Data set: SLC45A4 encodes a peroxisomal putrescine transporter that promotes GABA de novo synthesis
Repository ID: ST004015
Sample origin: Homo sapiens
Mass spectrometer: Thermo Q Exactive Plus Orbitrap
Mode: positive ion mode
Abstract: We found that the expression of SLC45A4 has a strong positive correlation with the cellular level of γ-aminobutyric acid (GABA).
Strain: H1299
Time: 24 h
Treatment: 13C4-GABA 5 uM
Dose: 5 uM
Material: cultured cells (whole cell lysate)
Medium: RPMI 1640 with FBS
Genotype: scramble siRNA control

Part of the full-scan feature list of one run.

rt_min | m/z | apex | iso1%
6.61 | 746.999 | 1.1e6 | -
6.61 | 498.467 | 6.2e5 | -
6.61 | 960.961 | 3.7e5 | -
6.62 | 516.986 | 4.1e6 | -
6.62 | 661.972 | 2.3e6 | 16
6.62 | 568.993 | 7.1e5 | -
6.62 | 606.955 | 6.6e5 | 16
6.62 | 867.480 | 4.7e5 | -
6.62 | 620.970 | 8.5e6 | -
6.62 | 457.968 | 6.9e5 | -
6.62 | 472.996 | 6.8e5 | -
6.62 | 654.964 | 4.6e5 | -
6.62 | 633.452 | 4.0e5 | -
6.62 | 695.964 | 3.3e5 | -
6.62 | 721.016 | 3.1e5 | -
6.63 | 538.968 | 1.1e7 | 12
6.63 | 866.978 | 3.1e6 | -
6.63 | 579.969 | 2.9e6 | -
6.63 | 497.966 | 2.4e6 | -
6.63 | 796.956 | 6.5e5 | 60
6.63 | 442.949 | 5.1e5 | -
6.63 | 950.958 | 4.4e5 | -
6.63 | 502.970 | 3.1e5 | -
6.63 | 227.991 | 9.0e5 | -
6.63 | 517.990 | 7.2e5 | -
6.63 | 212.972 | 6.5e5 | -
6.63 | 715.455 | 3.5e5 | -
6.64 | 293.962 | 1.2e6 | -
6.64 | 390.993 | 7.4e5 | -
6.64 | 837.957 | 6.9e5 | 51
6.64 | 360.946 | 5.6e5 | -
6.64 | 564.980 | 3.1e5 | -
6.64 | 524.952 | 5.4e5 | -
6.64 | 622.975 | 3.1e5 | -
6.65 | 714.954 | 9.4e5 | -
6.65 | 674.454 | 4.6e5 | -
6.65 | 294.963 | 4.1e5 | -
6.66 | 591.950 | 1.2e6 | -
6.66 | 755.955 | 9.4e5 | -
6.66 | 931.940 | 4.4e5 | -
6.66 | 756.457 | 4.0e5 | -
6.66 | 508.990 | 1.1e6 | -
6.66 | 144.984 | 5.3e5 | -
6.66 | 878.959 | 4.9e5 | 36
6.67 | 673.952 | 1.2e6 | -
6.67 | 704.952 | 8.6e5 | -
6.67 | 972.941 | 3.7e5 | -
6.67 | 849.938 | 3.6e5 | -
6.67 | 592.451 | 3.3e5 | -
6.67 | 226.987 | 1.9e7 | -
6.67 | 374.962 | 1.2e7 | 9
6.67 | 270.977 | 2.0e6 | -
6.67 | 493.012 | 6.1e5 | 24
6.67 | 786.953 | 6.0e5 | -
6.67 | 496.958 | 5.5e5 | -
6.67 | 129.957 | 3.2e5 | -
6.68 | 632.951 | 1.2e6 | -
6.68 | 644.931 | 1.0e6 | -
6.68 | 685.933 | 5.9e5 | -
6.68 | 468.946 | 5.8e5 | -
6.68 | 738.914 | 4.7e5 | -
6.68 | 578.960 | 4.0e5 | -
6.68 | 531.960 | 3.7e5 | 40
6.68 | 696.956 | 3.1e5 | -
6.68 | 509.947 | 1.3e6 | -
6.68 | 726.934 | 9.5e5 | 19
6.68 | 278.943 | 6.9e5 | -
6.68 | 614.953 | 3.2e5 | -
6.69 | 292.959 | 1.9e7 | -
6.69 | 518.965 | 1.0e6 | -
6.69 | 808.936 | 9.4e5 | -
6.69 | 458.944 | 7.4e5 | -
6.69 | 767.935 | 5.3e5 | -
6.69 | 144.984 | 4.7e5 | -
6.69 | 436.962 | 3.1e5 | -
6.69 | 551.450 | 3.0e5 | -
6.70 | 550.948 | 1.3e6 | -
6.70 | 540.947 | 1.2e6 | 17
6.70 | 622.950 | 1.1e6 | -
6.70 | 480.926 | 9.2e5 | -
6.70 | 603.930 | 5.5e5 | -
6.70 | 890.939 | 5.3e5 | -
6.70 | 414.954 | 4.7e5 | -
6.70 | 521.927 | 4.5e5 | -
6.70 | 330.008 | 3.2e5 | -
6.71 | 562.929 | 9.3e5 | -
6.71 | 83.061 | 4.0e5 | -
6.72 | 106.972 | 4.5e5 | -
6.72 | 624.930 | 3.6e5 | -
6.72 | 520.944 | 3.5e5 | -
6.72 | 332.951 | 1.3e6 | 9
6.72 | 294.938 | 7.7e5 | -
6.73 | 128.953 | 2.5e7 | -
6.73 | 250.948 | 3.8e6 | -
6.73 | 376.941 | 1.4e6 | -
6.73 | 411.009 | 1.0e6 | -
6.73 | 398.923 | 7.5e5 | -
6.75 | 272.956 | 4.1e5 | -
6.75 | 89.108 | 5.0e5 | -
6.75 | 542.926 | 3.2e5 | -
6.76 | 316.920 | 9.2e5 | -
6.77 | 210.956 | 1.8e6 | -
6.77 | 261.109 | 6.3e5 | 19
6.78 | 138.034 | 6.8e5 | -
6.78 | 302.973 | 3.7e5 | -
6.78 | 168.946 | 1.0e6 | -
6.78 | 173.078 | 8.5e5 | -
6.79 | 234.917 | 8.7e5 | -
6.79 | 467.052 | 8.0e5 | 14
6.79 | 549.055 | 4.2e5 | -
6.79 | 385.049 | 1.7e6 | 12
6.79 | 409.010 | 7.7e5 | 9
6.80 | 176.029 | 4.0e5 | -
6.80 | 176.040 | 3.5e5 | -
6.81 | 303.046 | 4.9e6 | 8
6.81 | 337.095 | 1.5e6 | 8
6.81 | 371.144 | 5.1e5 | -
6.81 | 255.092 | 2.7e6 | 6
6.81 | 261.036 | 1.9e6 | 6
6.81 | 327.007 | 1.8e6 | 7
6.81 | 217.104 | 5.3e5 | -
6.81 | 419.098 | 3.8e5 | 15
6.82 | 139.041 | 3.1e7 | 3
6.82 | 221.044 | 8.1e6 | 6
6.82 | 154.058 | 2.2e6 | 4
6.82 | 383.203 | 1.5e6 | 20
6.82 | 138.034 | 1.5e6 | -
6.82 | 166.667 | 8.4e5 | 21
6.82 | 134.019 | 7.5e5 | -
6.82 | 215.125 | 5.7e5 | -
6.82 | 136.048 | 5.2e5 | -
6.82 | 137.028 | 5.2e5 | -
6.82 | 284.997 | 4.8e5 | -
6.82 | 305.026 | 4.6e5 | -
6.82 | 220.037 | 4.2e5 | -
6.82 | 138.044 | 3.4e5 | -
6.83 | 245.005 | 6.4e5 | -
6.83 | 461.035 | 3.3e5 | -
6.83 | 328.987 | 3.1e5 | -
6.83 | 179.033 | 7.7e5 | -
6.83 | 115.117 | 6.1e5 | -
6.84 | 379.032 | 5.3e5 | -
6.84 | 154.047 | 3.5e5 | -
6.84 | 361.056 | 3.3e5 | -
6.85 | 478.323 | 3.4e5 | 28
6.85 | 120.070 | 5.7e5 | -
6.85 | 110.027 | 5.4e5 | -
6.86 | 132.077 | 1.7e7 | 5
6.86 | 93.065 | 8.4e5 | -
6.87 | 114.128 | 4.6e5 | 9
6.87 | 281.052 | 4.5e5 | -
6.87 | 331.078 | 3.4e5 | -
6.87 | 91.052 | 3.4e5 | -
6.87 | 95.077 | 6.4e7 | 4
6.87 | 132.066 | 4.3e6 | -
6.87 | 94.071 | 3.0e6 | -
6.87 | 203.223 | 1.1e6 | 12
6.87 | 98.087 | 4.5e5 | -
6.88 | 90.055 | 1.3e6 | 4
6.88 | 94.080 | 6.9e5 | -
6.88 | 92.059 | 5.2e5 | -
6.88 | 239.665 | 5.2e5 | 25
6.89 | 100.112 | 6.6e5 | 9
6.89 | 146.165 | 9.1e6 | 8
6.90 | 297.029 | 1.0e6 | 9
6.90 | 256.053 | 7.5e5 | -
6.90 | 215.027 | 3.3e5 | -
6.91 | 199.049 | 4.9e5 | -
6.93 | 168.154 | 5.2e5 | -
6.94 | 129.139 | 4.7e5 | -
6.96 | 195.624 | 5.3e5 | -
6.98 | 151.083 | 3.7e5 | -
6.99 | 195.128 | 6.0e6 | 8
6.99 | 194.122 | 9.4e5 | -
7.00 | 72.081 | 1.7e6 | 8
7.01 | 184.045 | 8.4e5 | -
7.01 | 200.996 | 5.3e5 | -
7.04 | 199.001 | 1.3e6 | -
7.05 | 165.051 | 5.4e6 | 11
7.05 | 140.002 | 4.9e6 | -
7.05 | 200.023 | 3.4e6 | 6
7.05 | 225.072 | 5.4e5 | 11
7.05 | 124.024 | 4.2e5 | -
7.05 | 181.028 | 1.2e7 | -
7.05 | 89.108 | 3.2e6 | 6
7.05 | 241.049 | 1.6e6 | 10
7.05 | 222.054 | 6.6e5 | 10
7.06 | 158.012 | 5.3e5 | -
7.06 | 199.999 | 4.5e5 | -
7.06 | 98.976 | 3.8e5 | -
7.07 | 182.031 | 8.1e5 | 7
7.12 | 162.112 | 1.5e6 | 8
7.19 | 129.066 | 6.9e5 | 6
7.21 | 360.180 | 3.6e5 | -
7.23 | 406.279 | 7.5e5 | 21
7.23 | 361.221 | 5.3e5 | -
7.23 | 120.066 | 8.8e5 | -
7.25 | 378.248 | 8.2e5 | -
7.40 | 79.044 | 2.4e6 | -
7.40 | 76.040 | 3.3e5 | -
7.44 | 122.081 | 8.3e5 | 5
7.48 | 90.055 | 1.9e6 | 4
7.73 | 88.070 | 4.0e5 | -
7.74 | 89.067 | 8.8e5 | -
7.76 | 191.040 | 3.0e5 | -
7.77 | 89.067 | 1.3e6 | -
7.79 | 147.076 | 1.6e7 | 6
7.79 | 153.095 | 9.9e6 | -
7.79 | 130.050 | 4.8e6 | 6
7.79 | 155.105 | 3.5e6 | -
7.79 | 84.045 | 1.1e6 | 6
7.79 | 198.065 | 1.1e6 | 6
7.79 | 152.089 | 5.4e5 | -
7.79 | 101.071 | 4.4e5 | 6
7.79 | 169.058 | 3.6e6 | 6
7.79 | 191.051 | 4.5e5 | -
7.79 | 134.066 | 3.0e5 | -
7.80 | 192.057 | 2.8e6 | 6
7.80 | 175.077 | 2.3e6 | -
7.80 | 177.087 | 8.3e5 | 15
7.80 | 185.032 | 6.7e5 | -
7.80 | 158.073 | 5.4e5 | 8
7.80 | 233.075 | 3.1e5 | -
7.80 | 322.152 | 3.1e5 | -
7.80 | 108.097 | 5.8e5 | 5
7.82 | 154.101 | 6.3e7 | -
7.82 | 176.083 | 1.5e7 | -
7.82 | 136.078 | 1.4e7 | 6
7.82 | 104.071 | 6.5e6 | 5
7.82 | 108.084 | 3.5e6 | -
7.82 | 135.072 | 3.2e6 | -
7.82 | 90.073 | 1.6e6 | -
7.82 | 89.067 | 1.4e6 | -
7.82 | 107.100 | 1.3e6 | 5
7.82 | 87.045 | 1.3e6 | 5
7.82 | 86.061 | 1.1e6 | -
7.82 | 153.104 | 1.0e6 | -
7.82 | 88.070 | 9.9e5 | -
7.82 | 88.061 | 5.8e5 | -
7.82 | 87.064 | 5.7e5 | -
7.82 | 156.106 | 5.1e5 | -
7.82 | 89.076 | 3.1e5 | -
7.82 | 91.058 | 5.4e5 | -
7.82 | 158.060 | 4.0e5 | -
7.83 | 329.178 | 5.6e5 | -
7.83 | 351.159 | 3.1e5 | -
7.85 | 89.067 | 1.5e6 | 5
7.85 | 212.155 | 5.1e5 | -
7.87 | 89.067 | 1.3e6 | -
7.92 | 146.117 | 5.8e5 | -
7.96 | 419.274 | 3.6e5 | -
7.98 | 110.057 | 7.4e5 | -
8.05 | 90.073 | 3.5e5 | -
8.09 | 155.042 | 5.8e5 | -
8.10 | 133.061 | 2.8e6 | -
8.15 | 177.024 | 4.1e5 | -
8.27 | 136.078 | 8.3e5 | -
8.33 | 280.092 | 7.6e5 | 8
8.33 | 258.110 | 5.4e6 | 9
8.34 | 104.107 | 7.6e5 | 6
8.34 | 136.078 | 6.2e5 | -
8.48 | 180.978 | 5.0e5 | -
8.48 | 262.981 | 4.7e5 | -
8.49 | 222.005 | 8.1e5 | 8
8.57 | 216.063 | 5.3e5 | 6
8.57 | 151.096 | 5.4e5 | -
8.75 | 268.010 | 3.7e5 | -
8.78 | 355.042 | 4.9e5 | -
8.79 | 227.033 | 9.7e5 | 9
8.79 | 192.024 | 6.7e5 | 6
8.79 | 333.060 | 1.2e6 | 12
8.79 | 480.113 | 6.3e5 | 18
8.79 | 317.082 | 3.5e5 | 16
8.80 | 170.042 | 7.5e5 | 7
8.80 | 502.096 | 3.3e5 | 17
8.80 | 148.060 | 5.8e7 | 6
8.80 | 130.050 | 6.4e6 | 6
8.80 | 84.045 | 3.4e6 | 5
8.80 | 102.055 | 1.4e6 | 6
8.80 | 246.028 | 3.5e5 | 10
8.84 | 493.090 | 5.6e5 | 15
8.87 | 330.072 | 4.3e6 | 12
8.87 | 309.094 | 2.1e6 | -
8.87 | 310.086 | 8.4e5 | -
8.87 | 346.046 | 5.2e5 | 11
8.88 | 308.090 | 2.0e7 | -
8.88 | 144.982 | 6.8e5 | 4
8.88 | 306.075 | 6.8e5 | 10
8.88 | 615.174 | 3.1e5 | 29
8.89 | 323.101 | 4.2e5 | 12
8.89 | 345.083 | 3.7e5 | 11
8.91 | 391.233 | 5.0e5 | -
8.91 | 346.037 | 3.9e5 | -
8.92 | 222.055 | 5.2e5 | -
8.92 | 352.054 | 3.5e5 | -
8.98 | 134.045 | 8.5e5 | -
9.17 | 158.012 | 8.3e5 | 5
9.17 | 98.976 | 3.8e5 | -
9.20 | 241.049 | 1.2e6 | -
9.22 | 140.002 | 4.3e6 | -
9.22 | 200.023 | 2.7e6 | 7
9.22 | 180.978 | 7.1e5 | -
9.24 | 338.967 | 3.6e5 | -
9.24 | 222.005 | 1.1e6 | 7
9.35 | 262.981 | 8.6e5 | -
9.39 | 115.123 | 3.9e5 | 7
9.49 | 142.938 | 3.7e5 | -
9.59 | 257.932 | 3.5e5 | -
9.64 | 348.070 | 6.4e5 | 10
9.66 | 608.088 | 5.7e5 | 20
9.76 | 664.115 | 1.1e6 | 25
9.77 | 136.062 | 1.1e6 | 5
9.77 | 156.077 | 5.7e5 | 7
9.80 | 123.055 | 8.3e5 | 7
9.89 | 305.097 | 5.3e5 | 12
10.25 | 128.953 | 6.0e5 | -
10.45 | 428.036 | 5.7e5 | 11
11.03 | 259.960 | 3.1e5 | -
11.04 | 218.984 | 3.5e5 | -
11.17 | 322.076 | 1.6e6 | 13
11.17 | 344.058 | 7.1e5 | 13
11.33 | 142.948 | 1.1e6 | -
11.37 | 262.906 | 4.3e5 | -
11.46 | 180.161 | 1.5e6 | -
11.46 | 196.189 | 6.9e5 | 9
11.54 | 508.002 | 6.7e5 | -
11.59 | 419.274 | 3.7e5 | -
11.80 | 136.062 | 7.3e5 | -
11.89 | 206.055 | 5.6e5 | 6
11.89 | 215.111 | 4.9e5 | -
11.90 | 184.073 | 6.8e6 | 5
11.90 | 193.129 | 6.3e6 | 6
11.90 | 102.092 | 3.6e5 | 7
11.94 | 175.119 | 4.5e6 | -
11.96 | 120.102 | 4.4e5 | 7
11.96 | 129.158 | 4.2e5 | -
11.96 | 111.148 | 3.2e5 | -
12.05 | 130.097 | 3.2e5 | -
12.52 | 122.108 | 4.5e5 | -
12.53 | 139.135 | 1.2e6 | -
12.75 | 155.163 | 5.5e5 | -
13.34 | 242.641 | 4.5e5 | 25
15.64 | 262.981 | 8.0e5 | -
15.65 | 180.978 | 4.3e5 | 5
15.73 | 146.165 | 3.6e6 | -
15.92 | 164.930 | 6.6e5 | -
16.05 | 122.081 | 6.7e5 | -
17.82 | 186.995 | 3.1e5 | -
18.55 | 115.123 | 6.5e5 | 7
18.56 | 111.092 | 7.3e5 | 7
18.80 | 406.279 | 9.4e5 | -
19.39 | 130.159 | 6.9e5 | -
20.60 | 102.128 | 5.4e5 | -
21.15 | 88.112 | 7.0e5 | -
